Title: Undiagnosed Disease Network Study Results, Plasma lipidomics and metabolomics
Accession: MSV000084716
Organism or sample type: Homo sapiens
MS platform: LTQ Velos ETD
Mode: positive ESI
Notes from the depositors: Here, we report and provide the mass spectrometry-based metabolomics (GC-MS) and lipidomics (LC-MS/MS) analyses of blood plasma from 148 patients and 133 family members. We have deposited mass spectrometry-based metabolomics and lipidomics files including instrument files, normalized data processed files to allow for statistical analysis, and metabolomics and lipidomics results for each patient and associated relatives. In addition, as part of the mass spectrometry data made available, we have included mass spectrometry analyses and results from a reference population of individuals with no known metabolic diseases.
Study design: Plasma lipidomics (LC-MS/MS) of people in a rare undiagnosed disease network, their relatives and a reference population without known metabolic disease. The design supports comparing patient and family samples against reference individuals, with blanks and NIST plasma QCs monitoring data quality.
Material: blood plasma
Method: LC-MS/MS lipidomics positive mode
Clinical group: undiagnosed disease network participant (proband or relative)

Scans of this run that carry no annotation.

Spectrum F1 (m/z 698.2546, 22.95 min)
strong (>30%): 149.0450 207.0326 221.0846 225.0432 281.0512 295.1032
medium (5-30%): 147.0658 239.0951 299.0620 355.0702 369.1222
weak (<5%): 209.0117

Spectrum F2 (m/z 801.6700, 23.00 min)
strong (>30%): 184.0190
medium (5-30%): 185.0012 782.6572 783.6759 801.6611
weak (<5%): 185.9956

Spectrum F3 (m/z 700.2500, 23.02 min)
strong (>30%): 149.0450 207.0326 221.0846 225.0433 281.0512
medium (5-30%): 147.0658 151.0414 209.0289 222.0851 223.0813 226.0434 227.0392 239.0951 241.0918 282.0515 283.0485 295.1031 296.1030 297.1008 299.0622 301.0594 371.1201

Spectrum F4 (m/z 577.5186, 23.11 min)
strong (>30%): 239.1771 265.2157 577.5133
medium (5-30%): 123.0493 135.0450 137.0068 149.0425 151.0352 163.0544 165.1143 221.1866 247.2165 313.2605 321.2528 503.4748 559.4900
weak (<5%): 121.0119

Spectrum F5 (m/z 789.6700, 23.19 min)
strong (>30%): 184.0215
medium (5-30%): 184.9743 770.5939 771.6005

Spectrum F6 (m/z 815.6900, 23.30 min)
strong (>30%): 184.0122
medium (5-30%): 184.9856 186.0652 797.6023

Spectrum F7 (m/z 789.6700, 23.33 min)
strong (>30%): 183.9505
medium (5-30%): 184.9625 186.0554 770.4997 771.5578

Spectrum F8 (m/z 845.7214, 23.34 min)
strong (>30%): 184.0735
medium (5-30%): 104.1068 185.0764 264.2684 268.1314 520.8295 521.3303 521.8307 612.6068 613.6096 630.6230
weak (<5%): 250.1207 491.7934

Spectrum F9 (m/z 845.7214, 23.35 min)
strong (>30%): 530.4371 630.5508 815.9468 827.6997 836.2685 837.0524
medium (5-30%): 183.9772 268.1566 520.9379 521.6826 612.5554 631.6097 753.7975 761.3175 786.5547 787.5404 806.8306 809.6382 813.6254 816.5958 826.7904 828.7429

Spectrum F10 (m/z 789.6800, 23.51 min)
strong (>30%): 184.0224
medium (5-30%): 184.9904 186.0373 770.6187 771.6006

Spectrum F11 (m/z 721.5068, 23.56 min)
strong (>30%): 184.0734
medium (5-30%): 102.8856 127.0182 185.0787 312.9431 404.3203 404.8401 421.1453 512.0312
weak (<5%): 93.9163 150.0327 178.8372 222.9220 229.8397 628.4080 706.3328

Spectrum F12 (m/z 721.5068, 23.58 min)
strong (>30%): 661.5480 663.7310 702.7126 703.6779
medium (5-30%): 184.0858 404.3867 405.4611 433.4998 519.3599 580.2878 597.5353 633.5261 640.5500 642.6443 643.6842 647.4443 659.8625 660.7116 662.5329 685.6248 686.7049 704.5931
